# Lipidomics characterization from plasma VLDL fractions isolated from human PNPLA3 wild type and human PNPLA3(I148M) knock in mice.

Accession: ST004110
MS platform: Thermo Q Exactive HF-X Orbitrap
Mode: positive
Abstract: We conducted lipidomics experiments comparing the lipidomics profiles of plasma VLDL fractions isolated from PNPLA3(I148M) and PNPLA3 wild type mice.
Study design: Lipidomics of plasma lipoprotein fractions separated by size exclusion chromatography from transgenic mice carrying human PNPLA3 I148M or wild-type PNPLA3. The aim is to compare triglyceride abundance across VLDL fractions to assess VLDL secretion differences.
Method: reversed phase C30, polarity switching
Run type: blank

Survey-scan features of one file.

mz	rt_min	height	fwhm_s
496.4210	22.22	3.8e5	9
417.4454	22.22	3.5e5	6
770.7944	22.24	5.2e5	8
687.6760	22.24	4.7e5	8
463.4872	22.24	4.6e5	29
964.9611	22.24	3.6e5	8
755.6774	22.25	3.9e5	9
354.3363	22.25	3.7e5	6
606.6041	22.25	3.1e5	7
507.5142	22.27	5.0e5	42
639.6303	22.27	4.3e5	11
540.5171	22.27	3.3e5	10
743.7718	22.28	3.9e5	8
583.5680	22.28	3.1e5	7
1065.1224	22.30	5.2e5	20
1128.1212	22.30	5.2e5	10
1079.1041	22.30	3.5e5	6
968.9919	22.31	5.2e5	17
731.7652	22.31	5.2e5	61
221.1395	22.31	4.1e5	9
799.8005	22.31	4.0e5	16
723.5115	22.31	3.7e5	5
645.6324	22.31	3.6e5	4
910.9159	22.32	5.1e5	21
336.3257	22.32	4.8e5	53
319.1724	22.32	4.3e5	50
1091.1408	22.32	4.3e5	10
1058.0511	22.32	4.2e5	6
567.4924	22.32	4.2e5	9
659.5994	22.32	3.9e5	6
535.5454	22.35	5.6e5	25
534.5441	22.35	4.9e5	42
1025.0533	22.35	4.3e5	19
232.1121	22.35	3.8e5	11
276.1064	22.37	4.0e5	7
339.0513	22.37	3.8e5	10
770.6917	22.38	3.4e5	6
1061.0940	22.40	5.2e5	4
797.8217	22.40	4.5e5	21
986.9642	22.40	4.5e5	4
992.9908	22.40	4.4e5	8
253.2021	22.40	4.2e5	8
948.9693	22.41	5.1e5	16
894.9211	22.41	4.8e5	37
1183.1833	22.41	4.7e5	8
771.7694	22.41	4.6e5	47
354.3364	22.41	4.1e5	14
940.9613	22.43	4.7e5	9
695.6925	22.43	4.7e5	28
1093.1536	22.43	3.8e5	12
510.4779	22.44	5.4e5	78
855.8623	22.44	4.8e5	57
224.8104	22.44	4.7e5	15
494.4770	22.44	4.1e5	10
270.2425	22.45	5.6e5	230
634.6347	22.45	5.5e5	23
715.7417	22.45	5.5e5	25
463.4873	22.45	4.9e5	66
496.4209	22.45	4.6e5	21
681.4840	22.45	4.6e5	10
215.1138	22.45	4.5e5	31
229.1546	22.45	4.0e5	15
244.1654	22.45	3.7e5	6
911.9238	22.47	5.5e5	78
1064.1127	22.47	5.5e5	12
1027.0739	22.47	4.3e5	7
742.7633	22.47	4.3e5	15
1079.1033	22.47	4.2e5	6
964.0063	22.47	4.2e5	7
517.5095	22.47	3.5e5	10
619.6400	22.47	3.2e5	10
451.4509	22.48	5.4e5	41
227.2116	22.48	4.1e5	9
257.1243	22.48	3.8e5	11
455.3770	22.48	3.7e5	7
491.5187	22.48	3.7e5	7
993.9969	22.50	4.8e5	5
1005.0319	22.50	4.0e5	8
226.1911	22.50	3.7e5	7
686.6539	22.50	3.6e5	10
268.1020	22.51	4.7e5	118
297.1217	22.51	4.4e5	6
277.1408	22.51	4.2e5	8
728.7476	22.53	5.3e5	38
899.9527	22.53	4.8e5	8
983.0401	22.53	4.6e5	30
1153.1754	22.54	4.9e5	33
336.3259	22.54	4.7e5	10
279.0931	22.54	4.6e5	32
867.8982	22.54	4.5e5	26
1128.1209	22.56	5.6e5	36
743.7385	22.56	5.0e5	13
279.1062	22.56	5.0e5	53
900.8982	22.56	4.9e5	17
1078.0926	22.56	4.6e5	7
1021.0250	22.56	4.6e5	7
812.8407	22.56	4.1e5	9
759.7964	22.57	5.5e5	70
271.2265	22.57	5.3e5	157
972.0110	22.57	5.1e5	15
976.9989	22.57	4.9e5	29
526.5016	22.57	4.8e5	6
1006.0344	22.57	4.6e5	10
871.9219	22.57	4.4e5	10
276.1066	22.57	3.7e5	7
736.7355	22.57	3.4e5	13
1180.2021	22.58	4.9e5	23
551.5215	22.58	4.6e5	36
550.5404	22.58	4.2e5	12
680.6727	22.58	4.0e5	9
818.8698	22.58	4.0e5	6
546.2852	22.60	5.0e5	64
241.1657	22.60	3.1e5	8
306.2718	22.61	5.4e5	164
731.7640	22.61	4.7e5	15
573.5720	22.63	4.9e5	14
1053.0839	22.63	4.6e5	7
1066.1301	22.63	4.6e5	11
730.6543	22.63	4.4e5	15
512.3011	22.63	4.3e5	30
645.6322	22.63	3.8e5	8
784.8099	22.64	4.5e5	23
577.5472	22.64	3.8e5	8
882.9495	22.66	5.5e5	10
523.4907	22.66	5.0e5	7
1288.9479	22.66	4.5e5	10
920.9381	22.66	3.9e5	7
477.4784	22.67	5.1e5	18
1054.1003	22.67	4.8e5	14
579.5528	22.67	4.5e5	9
297.1219	22.67	4.4e5	12
578.5720	22.67	4.0e5	13
1051.1357	22.67	3.7e5	7
955.0105	22.69	5.3e5	46
1093.1536	22.69	5.2e5	20
201.1597	22.69	4.2e5	30
961.9898	22.69	3.9e5	10
1105.1930	22.70	5.5e5	27
1141.1391	22.70	5.4e5	35
224.1756	22.70	4.7e5	33
727.6710	22.70	4.3e5	16
545.5410	22.70	4.0e5	7
745.6983	22.70	3.7e5	8
495.4592	22.70	3.5e5	8
1025.0549	22.71	4.4e5	17
958.9773	22.71	4.1e5	11
871.9228	22.71	3.8e5	10
1211.2179	22.73	5.1e5	29
261.1094	22.73	4.1e5	17
354.3365	22.74	4.9e5	25
639.6301	22.74	3.7e5	9
769.6925	22.76	5.2e5	58
997.0229	22.76	5.0e5	16
282.1172	22.77	4.1e5	12
680.6723	22.77	3.9e5	6
762.7587	22.77	3.9e5	17
1033.0621	22.77	3.9e5	5
1239.2472	22.77	3.5e5	9
350.2981	22.79	5.3e5	24
703.7342	22.79	5.2e5	91
1072.9422	22.79	4.7e5	12
221.1396	22.79	3.9e5	14
721.5867	22.79	3.2e5	10
507.5141	22.80	5.1e5	47
715.7423	22.80	4.4e5	21
517.5098	22.80	4.4e5	18
1009.9937	22.80	4.0e5	6
607.5839	22.80	3.8e5	3
872.8801	22.82	4.4e5	12
899.9530	22.82	4.4e5	10
299.1825	22.82	4.1e5	7
714.7319	22.82	3.6e5	11
226.1912	22.83	4.6e5	4
407.4247	22.84	5.0e5	49
1054.1000	22.84	4.1e5	7
965.9143	22.84	3.7e5	9
686.6999	22.86	4.7e5	15
797.8217	22.87	5.2e5	36
267.2177	22.87	3.7e5	6
243.1088	22.87	3.7e5	7
743.7716	22.87	3.3e5	4
944.9197	22.87	3.3e5	14
948.9685	22.89	5.6e5	23
559.5563	22.89	5.5e5	49
1005.0319	22.89	5.5e5	16
363.3103	22.89	4.5e5	29
827.8311	22.89	4.4e5	20
255.1062	22.89	4.4e5	12
333.1877	22.89	3.7e5	14
964.9607	22.89	3.6e5	9
723.5112	22.90	5.3e5	45
874.8827	22.90	4.0e5	9
911.9225	22.92	4.6e5	4
1092.1431	22.92	4.3e5	16
534.5441	22.92	4.0e5	13
867.8978	22.92	3.8e5	7
1015.9936	22.93	5.2e5	16
965.9640	22.93	4.8e5	12
790.7885	22.93	4.6e5	6
871.9223	22.93	4.5e5	9
634.6345	22.93	4.4e5	13
806.8149	22.93	4.0e5	7
207.1239	22.93	3.5e5	7
1077.0851	22.95	4.1e5	8
659.6796	22.95	3.9e5	5
550.5408	22.95	3.7e5	6
1290.9640	22.95	3.5e5	4
255.1813	22.95	3.5e5	17
1038.0293	22.96	5.0e5	5
319.1723	22.96	4.9e5	9
978.0006	22.96	4.8e5	10
614.4840	22.96	4.8e5	45
421.3519	22.96	3.9e5	15
734.7281	22.97	5.6e5	36
985.9602	22.97	5.6e5	9
839.8678	22.97	5.1e5	98
1033.0617	22.97	5.1e5	10
759.7966	22.97	4.9e5	23
983.0437	22.97	3.6e5	9
645.6314	22.99	5.6e5	29
765.7202	22.99	4.4e5	15
551.5218	22.99	4.1e5	17
339.0512	22.99	4.0e5	15
277.1406	22.99	3.9e5	8
1058.0520	23.00	5.2e5	30
310.2349	23.00	5.1e5	14
992.0325	23.00	4.0e5	8
703.7349	23.02	5.3e5	42
477.4783	23.02	5.0e5	66
1030.0200	23.02	4.7e5	8
731.7646	23.02	4.5e5	23
908.8625	23.03	4.3e5	10
232.1120	23.03	3.8e5	8
531.5252	23.06	5.6e5	79
283.1756	23.06	5.1e5	54
254.1244	23.06	4.0e5	6
226.1912	23.06	3.9e5	8
579.5530	23.06	3.9e5	16
721.5856	23.06	3.5e5	10
261.1326	23.06	3.4e5	7
256.1755	23.06	3.4e5	10
205.1447	23.08	5.5e5	8
624.6109	23.08	5.3e5	56
977.0002	23.08	5.0e5	16
772.6760	23.08	4.8e5	16
894.9212	23.08	4.7e5	29
981.9645	23.09	5.4e5	14
229.1991	23.09	5.3e5	46
1006.0332	23.09	4.6e5	14
523.4903	23.09	4.5e5	16
526.5018	23.09	3.6e5	6
899.8952	23.10	5.6e5	12
239.1043	23.10	2.9e5	10
297.1218	23.12	4.3e5	27
556.4422	23.12	4.0e5	8
895.9272	23.13	5.6e5	53
251.1858	23.13	5.6e5	49
757.6925	23.13	5.5e5	53
534.5439	23.13	5.1e5	16
675.7042	23.13	5.0e5	11
601.6031	23.13	4.8e5	6
1196.1968	23.13	4.6e5	7
512.3010	23.13	4.6e5	7
1181.2084	23.13	4.6e5	6
652.6428	23.13	4.1e5	21
246.1276	23.13	4.0e5	22
333.1879	23.13	3.6e5	9
201.1596	23.13	3.5e5	9
658.6692	23.15	5.4e5	55
319.1724	23.15	5.3e5	26
319.2841	23.15	3.5e5	7
1079.1029	23.16	5.6e5	21
568.5482	23.16	5.5e5	37
1153.1750	23.16	5.4e5	10
882.9509	23.16	5.3e5	14
241.1657	23.16	5.2e5	42
1015.9946	23.16	4.7e5	13
1086.0817	23.16	4.2e5	5
595.5232	23.16	3.8e5	14
969.8879	23.16	3.5e5	7
911.9240	23.18	5.6e5	31
770.6931	23.18	5.1e5	20
784.8103	23.18	4.4e5	25
276.1066	23.18	4.4e5	13
563.5763	23.18	3.6e5	11
336.3258	23.19	5.3e5	68
407.4246	23.19	4.9e5	11
294.1548	23.19	4.7e5	17
1134.1553	23.19	4.0e5	6
300.2014	23.19	3.8e5	4
214.1298	23.19	3.4e5	6
596.5796	23.21	5.0e5	28
282.1174	23.21	3.9e5	5
705.6377	23.22	4.5e5	9
1108.1394	23.22	4.2e5	17
224.8110	23.23	5.3e5	28
214.2164	23.23	5.0e5	134
686.7001	23.23	3.8e5	10
762.7590	23.23	3.3e5	5
562.5751	23.25	4.9e5	14
944.9208	23.25	3.9e5	4
681.5951	23.26	5.7e5	198
226.1912	23.26	5.7e5	67
803.8251	23.26	5.1e5	26
1107.1329	23.26	4.7e5	10
1105.1931	23.26	4.5e5	10
1034.0645	23.26	4.3e5	14
1000.0403	23.26	3.5e5	10
968.9925	23.28	5.0e5	8
899.9528	23.28	4.8e5	10
550.5409	23.28	4.2e5	16
523.4907	23.28	3.3e5	7
1072.9421	23.29	4.6e5	11
350.2980	23.29	4.2e5	19
770.7940	23.29	4.1e5	19
958.9737	23.29	4.0e5	3
993.9953	23.29	3.8e5	6
680.6734	23.29	3.5e5	5
1030.0208	23.29	3.1e5	4
606.6031	23.31	5.6e5	10
229.1546	23.31	3.6e5	9
527.4345	23.31	2.9e5	8
1049.0558	23.32	4.7e5	9
681.4842	23.34	4.9e5	10
1021.0258	23.34	4.4e5	14
1033.0635	23.35	4.7e5	10
231.0933	23.35	3.9e5	25
1091.1398	23.36	5.5e5	18
267.2177	23.36	4.9e5	29
755.6776	23.36	4.3e5	20
629.6345	23.36	4.1e5	9
982.9710	23.36	3.9e5	8
690.6972	23.36	3.8e5	8
771.7695	23.36	3.5e5	8
944.9198	23.36	3.3e5	5
760.2212	23.38	5.6e5	85
1051.0721	23.38	4.8e5	17
510.4780	23.38	4.5e5	20
209.1535	23.38	4.1e5	5
1168.1660	23.39	4.7e5	58
512.3010	23.39	4.7e5	11
231.1591	23.39	4.6e5	30
363.3103	23.39	4.6e5	22
275.1229	23.39	4.2e5	11
577.5478	23.39	4.1e5	8
1266.1324	23.39	3.5e5	11
299.1825	23.41	5.3e5	31
1063.1091	23.41	5.3e5	22
227.2116	23.41	4.7e5	30
253.1406	23.41	4.4e5	50
1079.1039	23.41	4.2e5	4
943.9182	23.41	3.8e5	9
491.5185	23.42	4.9e5	8
407.4247	23.42	4.8e5	11
664.6447	23.42	4.8e5	27
1093.1534	23.42	4.5e5	10
688.6356	23.42	4.5e5	36
494.4773	23.42	4.4e5	26
1106.1968	23.42	4.4e5	29
1211.2158	23.42	4.0e5	10
283.1757	23.42	4.0e5	5
254.1242	23.42	3.8e5	9
714.6587	23.42	3.6e5	8
527.4348	23.42	3.3e5	10
1121.1848	23.44	3.4e5	10
563.5759	23.44	3.2e5	9
900.9027	23.45	4.0e5	5
1025.0548	23.45	3.6e5	8
1267.1369	23.45	3.5e5	10
281.1219	23.47	5.0e5	42
700.7155	23.47	4.9e5	5
1027.0716	23.47	4.4e5	7
624.6108	23.47	3.9e5	17
243.1815	23.47	3.9e5	25
672.6849	23.47	3.5e5	10
681.4841	23.48	4.1e5	5
759.7957	23.48	3.9e5	29
818.8201	23.48	3.6e5	10
1153.1759	23.49	5.2e5	11
1072.9422	23.49	5.0e5	109
972.9516	23.49	4.9e5	65
549.5170	23.49	4.5e5	10
723.5116	23.51	5.4e5	8
1080.1105	23.51	5.4e5	29
955.0104	23.51	5.1e5	21
279.0932	23.51	4.6e5	27
872.8799	23.51	4.4e5	7
871.9220	23.51	4.3e5	11
965.9143	23.51	3.8e5	15
948.9683	23.52	5.3e5	31
883.8926	23.52	4.3e5	15
392.3134	23.52	3.4e5	6
814.7154	23.52	3.1e5	9
354.3364	23.54	5.3e5	13
867.8980	23.54	4.7e5	6
562.5745	23.54	4.6e5	5
755.6777	23.54	3.7e5	7
1133.2243	23.54	3.5e5	6
902.9137	23.55	4.5e5	11
727.6712	23.55	4.4e5	6
